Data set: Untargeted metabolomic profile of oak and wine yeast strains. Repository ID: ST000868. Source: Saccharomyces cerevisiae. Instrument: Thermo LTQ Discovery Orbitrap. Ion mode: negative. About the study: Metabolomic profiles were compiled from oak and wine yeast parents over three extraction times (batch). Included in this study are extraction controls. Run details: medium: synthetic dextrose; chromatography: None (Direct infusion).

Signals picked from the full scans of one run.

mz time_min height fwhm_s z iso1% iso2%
655.695 0.56 2.4e5 3 - - -
655.801 0.56 1.8e5 4 - - -
655.660 0.56 1.1e5 3 - - -
655.636 0.56 9.5e4 4 - - -
72.899 0.56 6.3e4 17 - - -
163.967 0.56 5.9e4 5 - - -
163.952 0.56 5.7e4 6 - - -
656.168 0.57 3.6e5 3 - - -
656.496 0.57 1.9e5 5 - - -
326.581 0.57 1.7e5 3 - - -
164.063 0.57 8.6e4 5 - - -
655.760 0.58 4.6e4 6 - - -
326.567 0.59 1.0e5 2 - - -
203.092 0.59 3.2e4 8 - - -
656.391 0.59 3.5e5 3 - - -
656.254 0.59 3.0e5 7 - - -
656.537 0.59 2.7e5 3 - - -
164.124 0.59 1.0e5 3 - - -
164.105 0.59 8.5e4 9 - - -
164.127 0.59 8.1e4 4 - - -
164.093 0.59 7.7e4 6 - - -
72.948 0.59 7.4e4 4 - - -
164.154 0.59 7.1e4 8 - - -
72.939 0.59 6.8e4 15 - - -
657.402 0.59 3.4e4 4 - - -
656.079 0.60 1.6e5 5 - - -
655.892 0.60 1.0e5 5 - - -
337.205 0.60 5.0e4 5 - - -
656.469 0.61 3.7e5 3 - - -
164.135 0.61 7.2e4 9 - - -
656.619 0.62 2.3e5 3 - - -
164.107 0.62 1.0e5 3 - - -
308.198 0.63 3.6e4 4 - - -
656.256 0.64 3.5e5 4 - - -
72.964 0.64 4.4e4 6 - - -
656.155 0.65 2.4e5 5 - - -
656.028 0.65 2.1e5 3 - - -
655.996 0.65 1.4e5 4 - - -
164.131 0.65 6.8e4 9 - - -
656.409 0.66 3.7e5 6 - - -
